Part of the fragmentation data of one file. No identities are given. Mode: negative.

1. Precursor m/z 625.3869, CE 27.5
mz,intensity
293.212,100
275.202,86
171.102,58
121.101,21
607.368,18
294.216,10
625.386,8
276.205,7
231.211,4
503.269,4

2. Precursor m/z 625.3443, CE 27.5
mz,intensity
521.333,100
183.138,85
59.013,58
71.013,44
101.023,26
113.023,19
85.028,16
89.023,16
522.337,15
227.129,13
165.128,11
73.028,10
539.344,8
397.135,7
137.023,7
109.028,7
161.045,7
83.013,7
152.011,7
191.055,7
108.020,7
415.146,7
87.007,5
99.008,5
177.018,5
184.142,5
377.289,5
57.033,5

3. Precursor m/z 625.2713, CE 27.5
mz,intensity
625.271,100
183.138,78
59.013,29
71.013,18
89.023,15
101.023,14
227.128,11
165.128,10
397.135,10
415.146,6
113.023,5
184.142,4
87.008,4
85.028,4
119.034,3

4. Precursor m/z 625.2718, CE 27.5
mz,intensity
209.118,100
397.135,28
59.013,24
415.146,19
227.128,18
89.023,16
71.013,15
101.023,13
210.121,8
113.023,7
119.034,7
83.049,6
96.959,6
125.023,5
235.081,4
163.112,4
177.055,4

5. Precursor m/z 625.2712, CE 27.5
mz,intensity
209.118,100
397.135,24
59.013,19
415.146,18
227.128,17
71.013,15
89.023,14
101.023,12
83.049,5
210.122,5
235.082,5
119.034,5
125.023,5
113.023,5
163.112,4

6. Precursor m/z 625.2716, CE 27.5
mz,intensity
209.118,100
397.135,25
227.128,18
59.013,18
415.146,16
89.023,14
71.013,13
101.023,12
83.049,7
210.121,6
113.023,5
125.024,5
163.113,4
235.082,4
119.034,4

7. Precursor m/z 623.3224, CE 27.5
mz,intensity
443.244,100
429.227,52
623.322,47
175.039,25
135.044,25
417.228,21
455.243,20
193.086,19
189.055,18
444.246,15
175.076,15
109.028,12
163.076,12
148.052,12
134.036,12
304.132,9
160.052,8
121.029,8
273.149,8
147.044,7
289.145,6
605.312,6
425.231,6
499.233,6
430.232,6
305.140,6
59.013,5
159.044,5

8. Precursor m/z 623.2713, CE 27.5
mz,intensity
315.072,100
108.021,50
152.011,46
153.018,32
109.029,19
316.075,7

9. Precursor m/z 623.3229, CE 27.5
mz,intensity
135.044,100
315.124,32
623.325,31
109.028,22
91.054,17
193.086,15
121.028,14
307.191,11
201.113,9
147.044,7
325.202,5
213.113,5
125.096,5
289.181,5
175.076,5
65.038,4

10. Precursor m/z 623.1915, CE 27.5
mz,intensity
359.093,100
135.044,97
469.129,45
153.055,30
227.071,29
109.028,27
241.050,23
67.018,18
357.077,16
177.055,13
360.096,12
91.054,12
623.191,11
470.132,9
123.044,8
305.083,6
175.076,6
161.024,6
211.040,5
199.039,5
605.183,5
307.062,5
293.045,5
307.098,5
451.116,5
65.038,4
121.029,4
195.066,4

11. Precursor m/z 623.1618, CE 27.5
mz,intensity
153.018,100
135.008,46
59.013,34
109.028,28
411.094,23
91.018,15
71.013,14
579.337,13
191.056,12
101.023,8
89.023,8
85.028,6
113.023,6
375.274,6
429.104,6
73.028,6
93.033,6
173.044,5
135.044,5
137.023,5
154.022,4

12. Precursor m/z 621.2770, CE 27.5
mz,intensity
59.013,100
71.013,46
89.023,36
517.266,30
101.023,24
113.023,21
535.277,16
73.028,14
85.028,14
119.034,13
191.055,13
96.959,7
83.013,6
119.049,6
161.045,6
179.055,5
135.044,5
87.008,5
143.034,5
72.992,5
518.270,5
95.013,4
173.045,4
109.028,4

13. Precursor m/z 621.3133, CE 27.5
mz,intensity
59.013,100
577.323,81
373.260,66
71.013,13
578.328,11
101.023,8
69.890,7
73.028,7
85.028,6
374.263,6
113.023,6
457.280,5

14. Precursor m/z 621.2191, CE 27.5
mz,intensity
135.044,100
373.165,48
59.013,27
251.128,18
109.028,17
577.227,13
91.054,13
163.075,10
577.322,8
71.013,7
121.029,7
374.168,7
89.023,5
373.259,5
147.044,5
101.023,4
73.028,4
93.034,4
136.047,4

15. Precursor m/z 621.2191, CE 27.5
mz,intensity
135.044,100
577.230,41
373.166,27
59.013,25
251.129,21
163.076,18
109.028,14
91.054,11
71.013,11
148.052,9
89.023,8
578.235,7
101.023,6
121.028,6
191.055,6
233.118,6
85.028,5
577.321,5
113.023,5
235.133,4
93.033,4
136.048,4

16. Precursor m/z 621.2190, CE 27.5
mz,intensity
181.050,100
417.156,92
166.026,84
151.003,26
387.108,22
137.024,14
418.160,9
402.131,9
167.031,5
109.028,5
177.019,5
182.053,4

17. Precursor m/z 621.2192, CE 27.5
mz,intensity
59.013,100
71.013,30
135.044,29
101.023,23
89.023,19
113.023,14
191.056,13
561.325,13
577.228,13
579.337,11
73.028,11
357.264,11
85.028,10
119.049,10
233.118,9
577.324,9
116.927,8
119.034,7
93.033,7
57.033,6
109.028,6
441.265,6
173.045,5
357.170,5
83.013,5
99.044,5
373.258,5
87.008,5

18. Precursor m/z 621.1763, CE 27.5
mz,intensity
359.092,100
123.044,84
151.039,67
469.129,50
227.071,25
109.028,24
241.050,22
357.077,15
621.176,14
193.050,12
360.097,11
165.055,10
135.044,9
79.054,9
603.167,6
470.133,6
293.046,6
175.076,5
161.024,5
307.061,5
107.049,5
121.028,5
307.098,4
105.033,4
269.082,4
199.039,4
451.119,4
343.060,4

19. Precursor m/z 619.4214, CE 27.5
mz,intensity
171.102,100
327.218,80
619.422,46
137.096,29
291.197,26
309.208,24
85.028,13
211.133,10
69.033,7
328.221,7
57.033,5
229.144,5

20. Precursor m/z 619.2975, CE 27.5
mz,intensity
88.987,100
89.023,34
135.044,33
149.060,32
189.055,29
59.013,25
191.055,19
60.992,16
177.055,14
205.050,13
109.028,13
311.078,11
187.039,11
309.208,11
175.039,10
188.047,10
221.045,9
161.060,9
309.061,9
219.029,8
159.044,8
161.023,8
149.023,7
163.039,7
310.069,7
207.066,6
323.223,6
529.243,6

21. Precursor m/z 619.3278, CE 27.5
mz,intensity
309.113,100
123.044,67
357.076,48
467.114,45
241.050,29
309.209,28
468.118,28
149.023,25
221.219,25
142.890,23
151.039,23
111.887,21
189.229,21
189.212,21
158.101,20
56.960,19
118.901,18

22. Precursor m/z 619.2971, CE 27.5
mz,intensity
575.307,100
59.013,96
371.244,91
71.012,36
101.023,21
89.023,18
113.023,18
85.028,16
191.056,16
73.028,14
576.309,13
135.044,13
515.286,11
372.247,10
96.959,9
93.034,9
265.181,9
353.233,8
137.023,8
119.034,7
57.033,7
109.028,6
99.008,5
371.291,5
533.297,5
122.060,5
153.018,5
87.008,4

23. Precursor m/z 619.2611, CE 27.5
mz,intensity
59.013,100
71.013,57
101.023,41
89.023,37
113.023,26
533.260,25
85.028,21
73.028,19
191.055,17
285.040,14
119.034,14
161.045,11
577.288,10
135.044,10
284.032,9
83.013,9
255.029,9
179.055,8
575.272,8
93.033,6
125.024,6
109.028,5
96.959,5
99.008,5
143.034,5
173.045,5
72.992,5
87.008,5

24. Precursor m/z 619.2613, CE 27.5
mz,intensity
59.013,100
71.013,48
116.927,40
515.249,39
89.023,37
101.023,32
113.023,29
85.028,24
191.055,20
533.260,20
119.034,16
73.028,15
161.045,13
96.959,12
93.033,9
559.274,8
179.055,8
577.290,8
87.008,8
83.012,8
173.045,7
95.013,6
516.254,6
143.034,5
99.925,5
72.992,5
78.958,4
135.044,4

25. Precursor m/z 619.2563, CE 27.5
mz,intensity
533.219,100
459.183,86
619.256,71
518.196,47
534.223,18
473.198,14
460.186,14
416.165,10
532.211,9
519.199,8
587.231,7
474.206,5

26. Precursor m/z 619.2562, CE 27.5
mz,intensity
533.220,100
459.183,90
619.258,69
255.232,45
152.995,44
78.958,43
518.194,42
534.224,17
460.185,16
416.162,14
391.227,12
587.229,11
473.198,10
363.119,9
209.118,7
474.203,7
65.041,6
205.211,6
227.129,6
66.968,6
324.045,6
77.875,6
278.088,6
90.956,6
56.984,5

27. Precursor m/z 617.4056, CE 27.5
mz,intensity
309.207,100
325.202,41
201.113,26
213.113,21
307.191,20
291.196,18
125.096,13
289.181,8
310.211,7
171.102,7
127.112,5
111.080,5
139.112,5

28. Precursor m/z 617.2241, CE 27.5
mz,intensity
165.055,100
203.107,97
369.171,67
135.044,59
161.060,52
179.070,33
147.044,26
59.013,23
215.107,19
189.092,17
153.055,15
171.102,10
191.071,10
209.118,10
573.236,9
148.052,9
177.091,9
134.037,7
67.018,6
71.013,6
191.055,6
101.023,6
173.045,6
204.110,6
149.060,5
96.959,5
370.174,5

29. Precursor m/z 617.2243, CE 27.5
mz,intensity
189.091,100
59.013,81
351.160,68
73.028,64
101.023,64
71.013,46
573.234,29
83.013,22
148.052,14
113.023,13
163.076,12
617.224,12
175.076,11
161.045,10
147.044,9
89.023,8
233.081,8
159.044,8
352.163,8
574.235,7
134.036,7
131.034,4
143.033,4
160.053,4
188.083,4
190.095,4

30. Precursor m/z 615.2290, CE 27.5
mz,intensity
174.016,100
113.995,47
156.006,46
115.003,21
59.013,21
73.028,12
111.008,11
71.013,11
511.217,10
101.024,9
99.008,7
175.022,7
83.012,6
128.010,4

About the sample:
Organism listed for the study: Morus alba
MS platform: Q Exactive
Title: Reference metabolome of Morus alba, several tissues, redundant spectra removed
